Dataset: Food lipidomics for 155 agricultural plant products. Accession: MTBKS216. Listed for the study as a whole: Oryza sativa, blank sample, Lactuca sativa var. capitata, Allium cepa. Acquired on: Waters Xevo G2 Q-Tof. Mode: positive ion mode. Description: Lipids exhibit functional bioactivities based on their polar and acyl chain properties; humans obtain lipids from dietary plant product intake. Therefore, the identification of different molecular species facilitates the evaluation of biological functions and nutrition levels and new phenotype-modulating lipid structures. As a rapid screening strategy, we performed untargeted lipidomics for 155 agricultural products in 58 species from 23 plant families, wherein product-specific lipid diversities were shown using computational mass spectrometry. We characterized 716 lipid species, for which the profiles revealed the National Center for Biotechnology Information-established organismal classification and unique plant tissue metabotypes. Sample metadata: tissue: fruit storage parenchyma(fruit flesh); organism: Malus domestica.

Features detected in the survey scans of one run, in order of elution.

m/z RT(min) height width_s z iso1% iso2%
129.105 6.58 5.5e2 1 - - -
714.498 6.58 4.2e2 3 - - -
885.704 6.58 3.2e2 2 - - -
870.696 6.59 7.1e2 4 1 72 -
699.590 6.59 3.8e2 2 - - -
857.681 6.59 2.6e2 2 - - -
111.091 6.59 6.4e2 2 - - -
188.958 6.59 6.4e2 3 - - -
125.111 6.59 4.1e2 2 - - -
223.175 6.59 2.5e2 2 - - -
151.122 6.60 4.8e2 2 - - -
774.271 6.60 2.6e2 2 - - -
419.325 6.60 2.1e2 2 - - -
842.661 6.60 6.8e2 1 - - -
782.567 6.60 6.5e2 1 - - -
688.495 6.60 4.3e2 2 - - -
519.290 6.60 3.6e2 1 - - -
199.165 6.60 2.5e2 2 - - -
199.175 6.60 2.4e2 2 - - -
427.380 6.61 4.5e2 3 - - -
693.435 6.61 3.6e2 2 - - -
392.290 6.61 3.5e2 4 - - -
183.146 6.61 3.4e2 3 - - -
884.716 6.61 3.4e2 4 - - -
843.672 6.61 3.3e2 8 - - -
871.572 6.62 4.2e2 1 - - -
842.646 6.62 6.6e2 4 - - -
301.219 6.62 3.5e2 3 - - -
547.515 6.62 2.4e2 2 - - -
129.102 6.62 2.2e2 3 - - -
125.106 6.62 2.1e2 2 - - -
338.346 6.62 2.0e2 2 - - -
861.742 6.63 2.4e2 2 - - -
519.298 6.63 4.3e2 2 - - -
155.119 6.63 4.2e2 3 - - -
843.660 6.63 3.5e2 2 - - -
199.169 6.63 3.4e2 2 - - -
188.966 6.63 2.9e2 2 - - -
758.567 6.64 5.1e2 2 1 40 -
865.686 6.64 5.0e2 1 - - -
195.119 6.64 3.4e2 3 - - -
885.705 6.64 2.6e2 2 - - -
338.340 6.64 2.5e2 2 - - -
758.594 6.64 3.2e2 1 - - -
690.516 6.64 2.5e2 2 - - -
1077.855 6.64 2.4e2 4 - - -
710.479 6.65 3.8e2 2 - - -
844.672 6.65 2.3e2 3 - - -
842.665 6.65 6.0e2 4 - - -
1077.836 6.65 4.5e2 4 - - -
786.588 6.65 3.2e2 3 - - -
199.174 6.65 3.1e2 3 - - -
688.480 6.66 4.0e2 3 - - -
1076.795 6.66 2.7e2 1 - - -
1081.796 6.66 2.1e2 1 - - -
167.032 6.66 5.4e2 1 - - -
427.376 6.66 3.5e2 2 - - -
156.139 6.66 2.9e2 3 - - -
782.546 6.67 3.0e2 2 - - -
884.701 6.67 2.4e2 4 - - -
879.679 6.67 2.6e2 2 - - -
392.284 6.67 6.5e2 1 - - -
171.146 6.67 4.4e2 3 - - -
693.435 6.67 3.7e2 3 - - -
782.560 6.68 4.6e2 4 - - -
201.149 6.68 2.1e2 1 - - -
147.937 6.68 4.8e2 2 - - -
860.739 6.69 2.8e2 2 - - -
870.703 6.69 4.5e2 2 - - -
185.120 6.69 3.5e2 2 - - -
183.152 6.70 3.5e2 6 - - -
125.109 6.70 3.1e2 2 - - -
714.491 6.70 2.9e2 3 - - -
129.108 6.70 2.5e2 4 - - -
114.090 6.70 4.2e2 2 - - -
810.705 6.71 3.9e2 1 - - -
749.626 6.71 3.2e2 3 - - -
118.087 6.71 3.1e2 2 - - -
783.568 6.71 2.5e2 1 - - -
251.185 6.71 2.4e2 3 - - -
139.127 6.72 3.9e2 3 - - -
301.212 6.72 3.6e2 4 - - -
871.571 6.72 2.4e2 5 1 66 -
207.163 6.72 2.1e2 2 - - -
171.136 6.72 4.2e2 2 - - -
279.162 6.72 3.5e2 2 - - -
714.501 6.73 5.2e2 2 - - -
751.621 6.73 5.5e2 5 - - -
338.347 6.73 3.1e2 3 - - -
142.122 6.73 2.7e2 3 - - -
714.523 6.74 2.8e2 2 - - -
884.723 6.74 2.7e2 1 - - -
170.134 6.74 6.4e2 2 - - -
870.684 6.74 5.9e2 2 - - -
752.635 6.74 5.3e2 1 - - -
128.109 6.74 5.0e2 2 - - -
392.286 6.74 3.3e2 1 - - -
229.151 6.74 3.2e2 1 - - -
427.386 6.74 2.6e2 3 - - -
759.580 6.74 6.0e2 2 - - -
758.566 6.75 5.0e2 3 - - -
142.127 6.75 4.4e2 2 - - -
125.108 6.76 3.4e2 4 - - -
413.263 6.76 3.0e2 3 - - -
167.034 6.76 3.5e2 3 - - -
151.131 6.76 3.3e2 2 - - -
783.575 6.76 2.3e2 2 - - -
170.130 6.77 7.1e2 2 - - -
199.170 6.77 3.1e2 2 - - -
1465.987 6.77 2.8e2 2 - - -
114.095 6.77 2.6e2 5 - - -
183.149 6.78 4.9e2 2 - - -
712.482 6.78 3.9e2 2 - - -
782.596 6.78 3.9e2 2 - - -
450.361 6.78 3.5e2 8 - - -
714.498 6.78 2.3e2 2 - - -
1052.812 6.78 2.1e2 2 - - -
843.657 6.78 5.1e2 2 - - -
392.288 6.78 4.7e2 1 - - -
111.093 6.78 3.0e2 2 - - -
170.126 6.79 6.4e2 4 - - -
207.157 6.79 3.0e2 4 - - -
751.629 6.79 2.1e2 2 - - -
129.103 6.80 4.3e2 1 - - -
301.219 6.80 3.8e2 2 - - -
708.651 6.80 3.1e2 2 - - -
111.118 6.80 2.9e2 2 - - -
782.569 6.80 4.1e2 6 - - -
125.111 6.80 2.5e2 7 - - -
139.126 6.80 6.5e2 3 - - -
1052.831 6.80 5.7e2 3 - - -
338.346 6.80 2.7e2 1 - - -
114.092 6.80 2.7e2 3 - - -
183.146 6.81 4.4e2 2 - - -
151.121 6.81 3.7e2 1 - - -
165.141 6.81 2.8e2 2 - - -
199.165 6.81 2.3e2 1 - - -
789.534 6.81 4.5e2 2 - - -
1053.848 6.81 2.8e2 2 - - -
139.120 6.81 2.1e2 2 - - -
163.131 6.81 2.1e2 2 - - -
758.544 6.82 5.3e2 2 - - -
688.486 6.82 3.6e2 3 - - -
742.715 6.82 3.5e2 3 - - -
129.104 6.82 4.4e2 3 - - -
183.151 6.83 3.7e2 3 - - -
393.286 6.83 2.2e2 2 - - -
149.026 6.83 6.8e2 5 - - -
708.635 6.83 2.8e2 2 - - -
783.569 6.83 2.2e2 4 1 54 -
111.092 6.83 2.2e2 3 - - -
517.297 6.83 2.0e2 3 - - -
156.139 6.84 3.1e2 4 - - -
392.294 6.84 2.7e2 3 - - -
700.669 6.84 2.6e2 2 - - -
190.960 6.84 6.0e2 2 - - -
171.149 6.84 5.5e2 9 - - -
125.104 6.84 2.6e2 3 - - -
169.138 6.85 6.5e2 7 - - -
171.140 6.85 5.4e2 2 - - -
142.125 6.85 3.3e2 2 - - -
758.570 6.87 5.6e2 3 - - -
137.110 6.87 3.1e2 3 - - -
842.675 6.87 2.8e2 2 - - -
716.493 6.87 2.1e2 2 - - -
156.138 6.87 3.9e2 2 - - -
688.496 6.87 3.7e2 3 - - -
716.524 6.87 2.3e2 6 - - -
167.036 6.88 6.2e2 1 - - -
155.116 6.88 4.3e2 2 - - -
139.124 6.88 4.1e2 4 - - -
338.340 6.88 3.3e2 1 - - -
690.496 6.88 2.1e2 3 - - -
129.098 6.89 3.8e2 2 - - -
301.218 6.89 4.2e2 3 - - -
171.153 6.90 3.0e2 2 - - -
194.116 6.90 2.7e2 2 - - -
199.171 6.90 2.7e2 6 - - -
158.158 6.91 4.6e2 2 - - -
188.959 6.91 7.1e2 3 - - -
149.019 6.91 5.3e2 1 - - -
129.105 6.91 4.7e2 2 - - -
906.262 6.91 4.2e2 2 - - -
142.123 6.91 3.1e2 5 - - -
279.159 6.91 3.1e2 1 - - -
519.292 6.91 2.2e2 2 - - -
864.625 6.92 2.5e2 3 - - -
758.560 6.92 6.4e2 3 - - -
870.693 6.93 2.1e2 3 - - -
171.148 6.93 5.8e2 4 - - -
171.138 6.93 2.7e2 3 - - -
758.582 6.93 2.1e2 2 - - -
241.200 6.94 4.8e2 1 - - -
129.102 6.94 3.9e2 2 - - -
714.510 6.94 2.1e2 2 - - -
450.343 6.94 4.3e2 2 - - -
843.682 6.94 2.0e2 3 - - -
427.371 6.95 6.0e2 2 - - -
183.150 6.95 5.2e2 5 - - -
1467.000 6.95 3.7e2 4 - - -
712.484 6.95 2.5e2 2 - - -
219.177 6.95 2.1e2 5 - - -
188.956 6.95 6.1e2 2 - - -
167.036 6.95 3.1e2 1 - - -
155.116 6.96 3.3e2 3 - - -
301.211 6.97 5.5e2 1 - - -
167.034 6.97 4.3e2 2 - - -
783.576 6.97 3.2e2 2 - - -
207.163 6.98 4.4e2 1 - - -
690.504 6.98 4.3e2 1 - - -
715.434 6.98 3.6e2 2 - - -
427.377 6.98 4.6e2 2 - - -
129.104 6.98 2.7e2 4 - - -
171.150 6.98 4.0e2 2 - - -
710.483 6.99 6.6e2 1 - - -
782.587 6.99 4.3e2 2 - - -
111.091 6.99 3.0e2 3 - - -
847.327 6.99 3.7e2 2 - - -
139.120 6.99 2.5e2 4 - - -
714.501 7.00 3.7e2 2 - - -
199.172 7.00 2.6e2 2 - - -
848.307 7.00 6.2e2 3 - - -
1104.857 7.00 2.3e2 1 - - -
125.108 7.01 3.7e2 7 - - -
114.090 7.01 2.7e2 3 - - -
450.356 7.01 2.3e2 1 - - -
392.285 7.01 5.2e2 3 - - -
142.120 7.01 2.9e2 4 - - -
191.072 7.01 2.9e2 1 - - -
338.334 7.01 3.4e2 4 - - -
151.121 7.01 3.3e2 3 - - -
519.295 7.01 2.1e2 2 - - -
782.546 7.02 3.7e2 2 - - -
722.671 7.03 4.6e2 1 - - -
427.377 7.03 5.2e2 5 - - -
427.369 7.04 5.7e2 4 - - -
786.591 7.04 2.6e2 1 - - -
723.676 7.04 5.3e2 2 - - -
151.126 7.05 3.2e2 2 - - -
690.493 7.05 2.0e2 2 - - -
183.146 7.05 5.5e2 3 - - -
139.123 7.05 3.9e2 3 - - -
722.658 7.05 3.9e2 2 - - -
870.719 7.05 2.4e2 2 - - -
129.103 7.06 4.1e2 4 - - -
151.122 7.06 4.4e2 3 - - -
392.292 7.06 3.6e2 2 - - -
219.176 7.07 2.1e2 1 - - -
301.214 7.07 3.9e2 7 - - -
111.093 7.08 3.0e2 3 - - -
782.558 7.08 3.7e2 3 - - -
142.125 7.08 2.8e2 2 - - -
167.036 7.08 3.9e2 5 - - -
207.162 7.08 3.9e2 1 - - -
688.490 7.08 3.0e2 7 - - -
450.353 7.09 4.2e2 3 - - -
251.183 7.09 2.1e2 1 - - -
128.108 7.09 6.1e2 3 - - -
338.343 7.09 3.8e2 5 - - -
813.634 7.10 3.6e2 2 - - -
338.339 7.10 2.9e2 2 - - -
183.152 7.11 4.9e2 3 - - -
171.151 7.11 4.8e2 1 - - -
689.487 7.11 3.7e2 1 - - -
199.169 7.11 3.5e2 3 - - -
854.692 7.11 2.9e2 2 - - -
872.574 7.11 2.4e2 1 - - -
855.683 7.11 4.0e2 2 - - -
392.279 7.11 5.1e2 2 - - -
718.670 7.11 3.3e2 2 - - -
842.654 7.11 3.2e2 4 - - -
114.092 7.11 2.9e2 4 - - -
843.668 7.12 6.0e2 2 - - -
279.160 7.12 3.4e2 4 - - -
125.106 7.12 3.4e2 2 - - -
795.634 7.12 2.3e2 5 - - -
808.546 7.13 4.8e2 4 - - -
854.703 7.13 4.8e2 2 - - -
207.158 7.13 4.2e2 1 - - -
853.693 7.13 3.6e2 2 - - -
726.635 7.13 2.6e2 2 - - -
768.645 7.13 2.4e2 3 - - -
167.031 7.14 2.6e2 3 - - -
155.119 7.14 2.6e2 4 - - -
714.505 7.14 2.4e2 2 - - -
241.199 7.14 2.3e2 2 - - -
857.538 7.14 5.0e2 2 - - -
139.123 7.14 4.5e2 1 - - -
392.288 7.15 2.9e2 2 - - -
892.719 7.15 2.0e2 2 - - -
758.564 7.15 4.6e2 4 1 56 -
111.092 7.15 3.3e2 5 - - -
428.377 7.15 2.4e2 3 - - -
842.668 7.16 4.6e2 2 1 40 -
858.524 7.16 3.7e2 1 - - -
158.157 7.16 3.0e2 1 - - -
782.569 7.16 2.4e2 1 - - -
769.669 7.16 3.6e2 3 - - -
859.538 7.17 4.1e2 4 - - -
710.482 7.17 2.6e2 4 - - -
338.340 7.17 5.1e2 3 - - -
129.106 7.17 3.3e2 4 - - -
427.368 7.17 2.9e2 2 - - -
207.161 7.17 2.7e2 2 - - -
814.639 7.17 2.6e2 2 - - -
690.516 7.17 2.3e2 1 - - -
870.679 7.18 5.8e2 2 - - -
893.714 7.18 4.6e2 1 - - -
139.123 7.18 3.2e2 2 - - -
768.659 7.18 4.3e2 3 - - -
892.739 7.18 3.8e2 4 - - -
751.636 7.18 3.4e2 2 - - -
769.647 7.18 2.4e2 2 - - -
918.755 7.18 3.7e2 2 - - -
931.736 7.18 3.6e2 4 - - -
183.149 7.18 3.4e2 5 - - -
1080.864 7.18 2.1e2 3 - - -
156.138 7.19 3.1e2 3 - - -
129.102 7.19 5.6e2 3 - - -
158.154 7.19 2.8e2 2 - - -
427.378 7.20 4.4e2 4 - - -
183.146 7.20 3.4e2 3 - - -
717.682 7.20 2.8e2 1 - - -
279.156 7.20 3.6e2 4 - - -
142.122 7.20 3.3e2 2 - - -
715.421 7.20 2.1e2 2 - - -
932.746 7.21 4.3e2 1 - - -
944.771 7.21 4.2e2 4 - - -
155.116 7.21 2.6e2 2 - - -
125.104 7.21 2.5e2 2 - - -
153.128 7.22 4.2e2 2 - - -
251.187 7.22 2.2e2 3 - - -
427.370 7.22 2.2e2 2 - - -
171.149 7.23 5.8e2 5 - - -
155.111 7.23 3.7e2 2 - - -
198.160 7.23 2.2e2 3 - - -
694.703 7.23 2.2e2 2 - - -
279.160 7.24 4.9e2 2 - - -
114.093 7.24 3.5e2 2 - - -
128.104 7.24 3.4e2 2 - - -
129.105 7.25 3.5e2 2 - - -
183.151 7.25 3.0e2 2 - - -
111.095 7.26 2.9e2 3 - - -
714.504 7.26 6.0e2 2 - - -
149.029 7.27 4.4e2 3 - - -
419.315 7.27 3.8e2 2 - - -
714.492 7.27 2.6e2 2 - - -
651.412 7.27 2.1e2 3 - - -
207.164 7.28 2.4e2 4 - - -
155.120 7.28 3.9e2 4 - - -
241.205 7.28 2.2e2 2 - - -
301.211 7.29 4.8e2 3 - - -
151.127 7.29 4.8e2 2 - - -
436.343 7.29 2.2e2 2 - - -
392.278 7.29 2.1e2 2 - - -
981.270 7.29 6.9e2 3 1 74 -
980.277 7.29 5.1e2 3 - - -
945.769 7.29 4.8e2 2 - - -
712.482 7.29 4.6e2 2 - - -
129.102 7.29 4.3e2 2 - - -
167.034 7.29 4.1e2 3 - - -
139.120 7.29 2.2e2 2 - - -
139.048 7.30 2.2e2 2 - - -
338.342 7.30 2.2e2 2 - - -
980.294 7.30 4.2e2 4 - - -
909.689 7.31 2.4e2 1 - - -
981.290 7.32 4.9e2 5 - - -
183.148 7.32 4.8e2 3 - - -
183.145 7.32 3.1e2 2 - - -
199.175 7.32 3.0e2 3 - - -
908.664 7.32 2.4e2 2 - - -
866.717 7.32 6.3e2 2 - - -
450.361 7.33 2.5e2 2 - - -
782.571 7.33 3.9e2 3 - - -
714.505 7.33 2.6e2 3 - - -
871.568 7.33 2.4e2 1 - - -
909.702 7.34 4.9e2 1 - - -
128.109 7.34 4.1e2 3 - - -
129.107 7.34 3.3e2 2 - - -
982.266 7.34 2.6e2 2 - - -
114.091 7.34 3.2e2 3 - - -
842.661 7.34 2.2e2 2 - - -
758.552 7.35 3.2e2 3 - - -
219.177 7.35 2.2e2 2 - - -
419.316 7.35 2.1e2 2 - - -
866.699 7.35 3.8e2 3 - - -
197.155 7.36 2.2e2 2 - - -
129.103 7.37 4.8e2 2 - - -
183.146 7.37 2.9e2 4 - - -
866.714 7.37 4.4e2 2 - - -
338.347 7.37 3.2e2 2 - - -
301.218 7.38 3.3e2 6 - - -
925.291 7.39 2.3e2 2 - - -
207.158 7.39 4.4e2 2 - - -
338.343 7.40 3.8e2 2 - - -
782.577 7.40 3.4e2 4 1 28 -
128.107 7.40 4.8e2 7 - - -
922.319 7.41 6.7e2 3 - - -
923.308 7.41 2.9e2 2 1 76 -
1133.889 7.41 2.4e2 2 - - -
